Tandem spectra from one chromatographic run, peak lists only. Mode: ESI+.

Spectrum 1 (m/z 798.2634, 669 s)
796.644 813; 795.630 463; 795.580 327; 795.539 303; 737.490 225; 679.454 295; 447.289 292; 302.203 237; 291.217 364; 233.171 794; 227.197 221; 186.122 220; 175.129 1000; 117.087 570

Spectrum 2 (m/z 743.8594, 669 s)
741.551 157; 738.498 132; 679.462 167; 605.546 130; 505.335 183; 467.306 130; 447.288 141; 397.380 147; 310.279 156; 309.275 1000; 186.121 130; 175.130 148; 117.086 325; 99.075 131

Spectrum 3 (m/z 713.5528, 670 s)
713.552 1000; 711.560 186; 711.131 85; 710.592 339; 710.532 109; 710.480 82; 709.586 201; 323.252 274; 307.259 128; 283.262 211; 228.201 252; 227.196 166; 225.108 127; 129.059 82

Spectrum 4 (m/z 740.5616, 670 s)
738.596 509; 737.503 570; 621.415 446; 505.332 628; 447.293 609; 438.277 436; 309.277 447; 233.172 934; 195.143 421; 186.119 494; 175.127 1000; 157.116 514; 117.089 512; 115.072 656

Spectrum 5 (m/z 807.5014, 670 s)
805.551 37; 804.551 37; 803.562 43; 745.469 42; 622.486 34; 621.479 37; 495.389 52; 494.387 216; 493.385 1000; 381.260 47; 338.106 111; 337.104 321; 146.976 44

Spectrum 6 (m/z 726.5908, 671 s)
726.589 1000; 724.578 211; 723.575 276; 546.533 50; 528.511 41; 513.379 52; 415.209 48; 367.715 39; 365.131 51; 284.260 62; 280.263 98; 263.247 45; 262.251 302; 250.250 41

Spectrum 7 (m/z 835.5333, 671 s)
833.574 52; 795.542 39; 495.397 79; 494.388 359; 493.385 1000; 381.259 72; 366.137 177; 365.134 836; 364.177 38; 309.276 113; 291.216 39; 233.172 86; 117.087 39; 108.081 49

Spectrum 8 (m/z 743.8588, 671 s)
741.557 300; 699.501 115; 563.375 195; 505.329 136; 447.291 133; 409.267 118; 310.278 109; 309.277 1000; 273.189 159; 244.162 214; 233.172 286; 215.142 122; 175.129 253; 117.086 131

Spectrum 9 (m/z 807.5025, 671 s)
804.562 50; 621.480 46; 495.391 73; 494.388 269; 493.385 1000; 382.267 41; 381.259 95; 338.106 59; 337.103 325; 309.275 44; 184.069 70; 146.977 35

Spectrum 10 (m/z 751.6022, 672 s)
751.606 1000; 749.557 88; 748.562 106; 339.278 68; 320.145 128; 313.297 48; 311.291 106; 310.292 66; 309.278 127; 283.263 46; 271.264 84; 228.200 66; 227.198 751; 173.150 47

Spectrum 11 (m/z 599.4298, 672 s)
599.433 656; 596.446 75; 533.479 125; 445.370 77; 343.223 130; 319.230 85; 316.156 142; 315.153 1000; 287.156 113; 283.262 83; 255.226 89; 167.106 103; 133.085 83; 103.073 73

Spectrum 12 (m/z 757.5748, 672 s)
757.574 1000; 755.589 211; 755.550 215; 754.596 133; 753.624 122; 551.496 127; 445.232 157; 320.150 212; 309.275 189; 262.245 130; 227.195 177; 184.070 891; 163.144 119; 146.978 140

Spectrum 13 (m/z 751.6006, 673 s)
751.604 1000; 749.567 110; 748.566 76; 339.288 44; 321.150 35; 320.146 162; 312.289 30; 311.293 116; 310.283 94; 309.271 45; 247.203 30; 228.203 47; 227.198 552; 173.153 38

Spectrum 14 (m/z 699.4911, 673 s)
699.493 140; 697.544 84; 697.479 80; 678.606 32; 670.480 31; 669.475 131; 427.253 40; 419.255 54; 310.279 98; 309.276 1000; 133.083 43

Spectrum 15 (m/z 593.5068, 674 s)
593.507 1000; 591.487 303; 591.451 220; 590.471 151; 403.351 66; 310.318 67; 299.221 61; 199.003 85; 183.098 126; 181.119 92; 180.987 422; 165.121 79; 151.108 100; 121.093 64

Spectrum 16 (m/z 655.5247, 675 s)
653.535 94; 345.238 95; 339.115 104; 338.105 298; 337.104 394; 326.264 88; 310.278 182; 309.276 1000; 308.256 170; 298.275 75; 280.261 166; 264.121 153; 225.074 315; 145.057 103

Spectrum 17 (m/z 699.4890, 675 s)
699.484 201; 697.554 75; 697.510 53; 696.575 31; 670.481 34; 669.482 80; 427.259 37; 419.252 43; 417.222 56; 310.281 113; 309.276 1000; 153.089 33

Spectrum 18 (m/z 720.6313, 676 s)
720.632 56; 718.516 33; 717.509 59; 437.298 31; 309.276 117; 307.257 39; 284.263 258; 283.261 1000; 263.166 31; 183.207 37; 161.128 31; 133.082 35

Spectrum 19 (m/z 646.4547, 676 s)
644.469 395; 643.629 1000; 643.482 538; 621.416 537; 563.374 466; 505.333 819; 503.318 378; 447.297 676; 389.250 395; 387.234 458; 363.265 586; 337.106 746; 233.169 430; 175.128 656

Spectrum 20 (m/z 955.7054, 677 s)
955.704 990; 737.490 354; 679.460 323; 365.133 312; 349.257 432; 273.183 327; 270.704 425; 244.166 333; 233.173 952; 215.142 586; 175.131 1000; 157.123 569; 115.074 353; 99.078 324

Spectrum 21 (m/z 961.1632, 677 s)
961.174 1000; 959.657 604; 959.184 565; 958.687 948; 958.178 944; 957.690 312; 563.371 283; 302.203 280; 291.211 336; 244.164 265; 215.141 458; 186.120 527; 175.129 242; 117.088 469

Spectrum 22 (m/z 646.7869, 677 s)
643.629 242; 622.425 187; 621.419 161; 563.375 173; 505.336 204; 447.288 298; 438.284 163; 389.248 199; 371.240 211; 337.102 1000; 233.170 261; 186.119 176; 175.127 191; 157.119 248

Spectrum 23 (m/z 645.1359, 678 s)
643.635 461; 643.487 286; 642.626 1000; 621.416 219; 563.379 224; 505.335 443; 447.284 334; 389.247 513; 387.232 216; 233.170 460; 186.123 274; 175.128 549; 157.120 282; 117.088 432

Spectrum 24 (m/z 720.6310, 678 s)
718.591 62; 717.566 44; 565.050 33; 325.269 58; 310.284 40; 309.275 115; 307.259 59; 284.263 257; 283.261 1000; 267.159 39; 227.195 49; 159.115 38; 133.081 71

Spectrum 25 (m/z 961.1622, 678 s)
961.161 1000; 959.188 318; 958.684 753; 958.187 556; 680.468 156; 679.455 273; 621.421 217; 447.294 140; 302.207 207; 291.211 152; 215.143 192; 186.119 222; 175.129 346; 117.088 213

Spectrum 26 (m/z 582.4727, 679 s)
582.478 1000; 579.509 198; 523.441 145; 411.350 150; 383.349 185; 379.252 229; 333.239 259; 315.202 127; 287.237 206; 269.223 152; 189.164 327; 163.130 126; 162.101 164; 91.047 160

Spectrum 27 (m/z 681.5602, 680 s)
681.561 1000; 679.542 154; 678.522 54; 401.225 39; 367.140 54; 366.136 257; 365.132 966; 339.111 37; 338.100 105; 337.101 466; 284.263 55; 279.158 41; 199.148 33

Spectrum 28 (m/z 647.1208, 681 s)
645.464 296; 643.631 209; 621.417 335; 563.372 316; 505.327 381; 447.290 456; 389.248 372; 337.101 1000; 244.162 181; 233.172 287; 215.140 188; 175.129 397; 157.119 242; 117.088 372

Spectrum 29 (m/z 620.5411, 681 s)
618.478 51; 617.611 79; 331.231 34; 313.193 31; 311.288 32; 307.184 80; 228.200 152; 227.198 1000; 219.175 34; 212.092 32; 211.090 85; 182.106 31; 133.080 41; 95.079 38

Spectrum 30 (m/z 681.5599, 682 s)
681.562 840; 679.545 146; 678.532 51; 401.226 87; 366.136 171; 365.132 1000; 361.235 52; 338.109 87; 337.101 483; 284.267 45; 283.260 56; 209.115 31

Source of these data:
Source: Homo sapiens
MS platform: maXis
Study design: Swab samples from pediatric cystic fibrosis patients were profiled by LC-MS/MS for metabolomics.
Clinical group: pediatric cystic fibrosis
Method: maXis LC-MS/MS
Dataset: Pediatric CF samples
